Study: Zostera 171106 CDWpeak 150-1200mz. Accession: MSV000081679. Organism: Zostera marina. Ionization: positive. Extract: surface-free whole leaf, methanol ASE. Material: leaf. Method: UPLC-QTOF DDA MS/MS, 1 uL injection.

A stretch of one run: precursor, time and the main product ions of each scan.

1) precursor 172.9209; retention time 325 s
mz,intensity
158.002,999
155.969,65
158.961,60
153.966,51
159.006,44
154.125,39

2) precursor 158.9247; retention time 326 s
mz,intensity
158.096,999
158.003,456
159.115,231
158.154,200
159.102,80
159.095,71
158.963,58
159.012,40
159.075,38
159.158,28
158.984,18
158.038,13
158.797,12
158.029,11

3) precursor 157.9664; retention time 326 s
mz,intensity
156.068,999
155.105,442

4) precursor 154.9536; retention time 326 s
mz,intensity
154.991,999
155.089,223
155.159,177
153.996,158
154.155,125
155.126,96
155.065,94
154.061,70
155.149,46
153.988,42
153.949,40
154.054,39

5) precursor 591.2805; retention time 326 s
mz,intensity
304.800,999
415.050,878
492.998,711
478.024,696
483.219,575
493.373,575
361.146,500
405.119,500
477.260,500
425.095,454
274.093,424
310.094,424
457.857,424
532.581,408
185.080,363
388.368,363
475.917,363
395.976,333

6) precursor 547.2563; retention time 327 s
mz,intensity
522.472,999
426.060,719
299.150,699
376.970,699
434.058,699
407.239,639
231.100,599
402.088,559
197.124,539
441.772,539
467.210,539
370.732,519
447.715,519
238.967,500
335.723,500
417.248,500
218.960,480
227.047,480

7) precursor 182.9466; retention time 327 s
mz,intensity
153.017,999
165.055,723
156.831,568
174.939,517
164.056,500

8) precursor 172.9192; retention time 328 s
mz,intensity
158.001,999
159.101,76
154.006,39

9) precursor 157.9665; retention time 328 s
mz,intensity
150.950,999

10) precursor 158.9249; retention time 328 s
mz,intensity
155.034,999
157.099,777

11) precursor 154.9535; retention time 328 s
mz,intensity
154.988,999
155.123,190
154.086,170
154.073,146
155.108,143
155.065,119
155.156,116
153.961,107
155.095,89
154.062,65
153.995,62
155.085,60
154.159,57

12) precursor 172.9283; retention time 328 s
mz,intensity
158.004,999
159.104,109
155.065,89
154.968,47
155.078,44
158.105,42
158.859,42

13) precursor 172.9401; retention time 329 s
mz,intensity
158.002,999
158.011,276
158.962,62
159.000,61
157.060,46
154.088,40

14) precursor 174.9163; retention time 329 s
mz,intensity
158.000,999
159.007,81
155.974,75
159.956,53
154.030,45
159.017,42
155.963,39

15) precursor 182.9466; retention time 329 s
mz,intensity
166.093,999
167.018,568
166.072,341
169.003,307

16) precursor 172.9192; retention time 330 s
mz,intensity
158.006,999
157.998,744
159.077,194
157.103,129
157.077,125
161.194,101
160.113,85

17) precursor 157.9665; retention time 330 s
mz,intensity
156.016,999
153.025,782

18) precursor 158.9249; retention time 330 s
mz,intensity
157.089,999

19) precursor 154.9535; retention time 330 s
mz,intensity
153.074,999
152.065,580

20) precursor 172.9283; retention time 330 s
mz,intensity
158.001,999
153.061,88
158.960,81
159.105,57
166.104,48
159.001,35

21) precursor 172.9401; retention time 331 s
mz,intensity
158.000,999
159.001,82
157.098,41
156.022,32

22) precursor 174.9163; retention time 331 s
mz,intensity
158.004,999
157.997,331
158.999,118
159.114,73
158.068,58
158.097,52
159.106,43
151.971,42
158.962,42
159.029,42
157.111,40
157.976,38

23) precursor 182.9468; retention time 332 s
mz,intensity
151.080,999
152.077,921
167.081,609
179.998,468

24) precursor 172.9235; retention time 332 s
mz,intensity
158.000,999
158.008,581
154.026,111
158.955,103
151.931,90
155.002,82
159.003,74
168.836,74
154.973,71
159.013,66
157.107,63
156.018,58
154.097,55

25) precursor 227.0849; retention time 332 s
mz,intensity
186.958,999
188.022,173
186.982,158
189.974,150
184.986,118
180.179,87
211.170,85
188.981,70
187.938,63
187.046,60
185.995,59
207.982,57
187.963,55
185.117,53
189.963,51
185.006,45
188.046,41
189.940,40

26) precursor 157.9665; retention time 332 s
mz,intensity
158.096,999
158.003,377
158.154,113
157.077,41
157.089,15
158.067,13
158.056,13
156.992,8
157.010,7
158.186,7
157.103,7

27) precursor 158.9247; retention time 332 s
mz,intensity
155.124,999

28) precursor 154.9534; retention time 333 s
mz,intensity
154.993,999
154.986,600
155.086,502
154.072,425
155.125,201
155.158,123
155.069,118
155.062,89

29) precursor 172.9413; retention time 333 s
mz,intensity
158.003,999
158.080,68
171.118,62
155.985,43
164.811,41
155.044,39
171.171,39
159.097,37

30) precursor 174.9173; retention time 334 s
mz,intensity
158.001,999
159.115,58
155.094,52
159.068,48
160.067,45
159.006,41

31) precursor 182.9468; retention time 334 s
mz,intensity
164.160,999
151.068,807
159.967,768
168.144,557
166.080,538
174.155,538

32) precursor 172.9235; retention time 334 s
mz,intensity
158.004,999
153.002,60
157.003,41
159.073,39
155.001,35
158.957,33

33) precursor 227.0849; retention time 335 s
mz,intensity
186.957,999
188.048,179
184.984,176
184.960,165
189.966,145
187.956,104
168.056,100
189.940,93
190.165,90
166.963,89
176.120,85
186.998,82
152.150,73
189.001,70
188.004,69
193.158,65
193.980,63
175.149,59

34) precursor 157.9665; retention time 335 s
mz,intensity
155.169,999
154.983,513

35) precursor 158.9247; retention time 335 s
mz,intensity
153.989,999

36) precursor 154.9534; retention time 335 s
mz,intensity
153.073,999
153.145,791

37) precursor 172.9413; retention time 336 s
mz,intensity
157.997,999
158.004,634
156.970,117
159.114,91
158.959,78
157.107,71
153.960,68
159.011,68
159.097,62
163.848,62
170.218,62

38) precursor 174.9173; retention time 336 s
mz,intensity
158.000,999
158.008,857
159.122,212
161.053,141
159.102,131
159.948,83
155.074,63
155.972,58

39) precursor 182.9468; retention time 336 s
mz,intensity
165.923,999
154.049,897
169.082,673
151.076,550

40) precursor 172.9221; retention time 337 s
mz,intensity
158.002,999
158.047,78
159.007,72
157.105,58
159.111,40
152.058,38
158.094,38
156.091,35
153.004,31
158.964,31

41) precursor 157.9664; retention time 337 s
mz,intensity
158.096,999
158.002,441
158.153,194
157.103,42
157.086,29
157.024,12
158.119,8
158.126,8

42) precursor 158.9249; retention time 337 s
mz,intensity
158.096,999
158.002,486
159.099,241
158.156,200
158.148,124
159.117,91
159.155,49
159.144,32
158.970,28
158.984,22
159.006,22
159.055,10

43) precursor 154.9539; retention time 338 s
mz,intensity
154.989,999
155.070,126
155.148,83
155.115,59
155.128,54
155.051,48
154.025,45
155.044,44
154.055,43
154.964,41
155.102,41

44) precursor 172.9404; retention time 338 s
mz,intensity
158.000,999
158.010,298
155.862,87
159.118,68
158.093,58
159.106,58
155.064,56
162.192,53
159.011,51

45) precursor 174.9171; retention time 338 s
mz,intensity
158.003,999
159.001,110
160.124,103
159.112,91
158.962,67
157.052,60
154.102,57
153.989,55
159.121,50
161.051,50
161.088,50

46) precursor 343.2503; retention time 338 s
mz,intensity
240.233,999
241.236,190
226.215,178
301.079,70
227.222,25
303.167,22

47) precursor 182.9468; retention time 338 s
mz,intensity
155.083,999
159.977,849
168.110,666
165.053,650
163.974,583
151.098,500
181.143,500
153.965,466
167.011,466
165.982,433
151.074,416

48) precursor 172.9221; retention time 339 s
mz,intensity
158.003,999
159.106,86

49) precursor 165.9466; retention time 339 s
mz,intensity
155.973,999

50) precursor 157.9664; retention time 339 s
mz,intensity
158.097,999
158.152,468
158.001,360
157.109,43
157.100,35
157.068,27
156.989,18
157.084,15
158.066,15
157.145,12

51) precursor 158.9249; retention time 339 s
mz,intensity
153.980,999

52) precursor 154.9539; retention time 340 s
mz,intensity
154.991,999
154.000,520
155.068,490
154.080,420
155.101,298
155.095,274
154.161,248
154.072,230
155.124,224
154.963,212
155.154,188
154.973,164
154.143,157
155.135,157
153.965,127
154.104,127
155.085,121
153.976,115

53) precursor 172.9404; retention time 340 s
mz,intensity
158.001,999
158.008,346
157.111,222
158.958,92
167.093,70
159.004,58
159.109,58
159.120,58
155.054,55
161.100,53
165.082,53
158.104,51

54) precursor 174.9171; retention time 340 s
mz,intensity
158.005,999
154.101,70
161.052,70
159.105,69
161.132,65
159.017,55
161.040,44
160.108,41
172.915,41
150.998,39

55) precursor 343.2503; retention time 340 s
mz,intensity
226.217,999
240.233,262
227.220,100
241.236,32

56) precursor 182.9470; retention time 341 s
mz,intensity
151.077,999
166.061,766
153.011,524
154.043,484

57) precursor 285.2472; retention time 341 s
mz,intensity
240.232,999
241.237,139

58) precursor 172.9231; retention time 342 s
mz,intensity
157.998,999
158.009,589
159.102,99
159.112,97
156.047,91
159.077,78
169.087,63
154.084,55
155.019,55

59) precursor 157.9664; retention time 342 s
mz,intensity
158.097,999
158.003,541
158.155,249
158.146,108
157.099,50
157.107,46
158.058,31
157.079,22
157.069,18
156.990,11
156.969,11
157.062,11
157.133,9
157.121,8

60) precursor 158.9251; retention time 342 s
mz,intensity
156.119,999
156.133,999

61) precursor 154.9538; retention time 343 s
mz,intensity
154.989,999
155.088,779
154.998,374
155.150,349
155.159,183
155.039,160
155.050,124
153.994,103
155.125,98
153.958,93
155.025,93

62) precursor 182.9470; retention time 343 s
mz,intensity
166.126,999
165.085,867
162.852,676
151.975,646
178.992,588
165.163,573
181.072,529
164.169,426

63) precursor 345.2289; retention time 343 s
mz,intensity
241.236,999
226.217,528
240.231,301
226.228,161
242.238,154
345.231,83
227.211,54
240.244,45
267.059,40
227.225,36
266.045,35
220.857,33
298.162,31
334.270,29
212.245,28
299.169,26
307.865,26
303.889,26

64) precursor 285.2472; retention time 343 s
mz,intensity
240.234,999
241.237,198
244.997,96
243.888,35
204.881,28
222.965,28
246.013,26
206.915,25
229.882,25
247.949,25
229.084,21

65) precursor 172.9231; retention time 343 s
mz,intensity
158.002,999
159.109,294
159.080,144
169.808,105
156.961,102
157.007,102
162.050,92
153.093,76
154.992,76
159.073,73
154.059,70
156.976,67
157.833,60
163.110,60

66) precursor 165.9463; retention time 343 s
mz,intensity
155.972,999

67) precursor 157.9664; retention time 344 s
mz,intensity
150.912,999

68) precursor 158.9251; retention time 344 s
mz,intensity
158.096,999
158.154,709
158.001,413
159.106,251
159.156,152
158.010,123
158.962,108
159.119,44
159.007,23
158.118,23
159.074,12
158.038,11
159.063,11

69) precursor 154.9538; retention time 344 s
mz,intensity
154.991,999
154.982,286
153.995,270
155.055,258
153.961,196
154.080,188
154.006,160
154.063,160
155.078,115
155.125,106
155.104,90
155.072,86
154.116,78
155.087,78
155.118,78
155.154,74

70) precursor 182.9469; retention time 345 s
mz,intensity
151.075,999
164.039,765
152.958,638
155.084,616
163.102,616
167.071,574
162.113,532
167.142,532

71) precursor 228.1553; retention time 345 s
mz,intensity
175.148,999
193.158,678
211.169,470
186.954,332
212.173,201
186.963,186
191.120,184
191.130,161
176.154,144
212.182,88
207.136,65
189.966,64
210.177,61
212.235,60
210.189,55
190.987,52
188.052,46
188.981,45

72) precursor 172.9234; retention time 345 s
mz,intensity
158.010,999
157.999,844
152.045,258
149.989,250
153.006,241
152.063,207
151.161,198

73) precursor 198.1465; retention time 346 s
mz,intensity
158.003,999
158.961,869
155.977,83
155.968,53
160.056,41
158.155,39
159.007,35
159.014,28
156.980,28
158.147,27
156.964,26
155.962,26

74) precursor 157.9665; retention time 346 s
mz,intensity
158.096,999
158.154,886
158.003,393
157.108,55
157.094,51
157.067,39
157.076,22
157.086,12
158.037,11
158.063,10
158.120,10
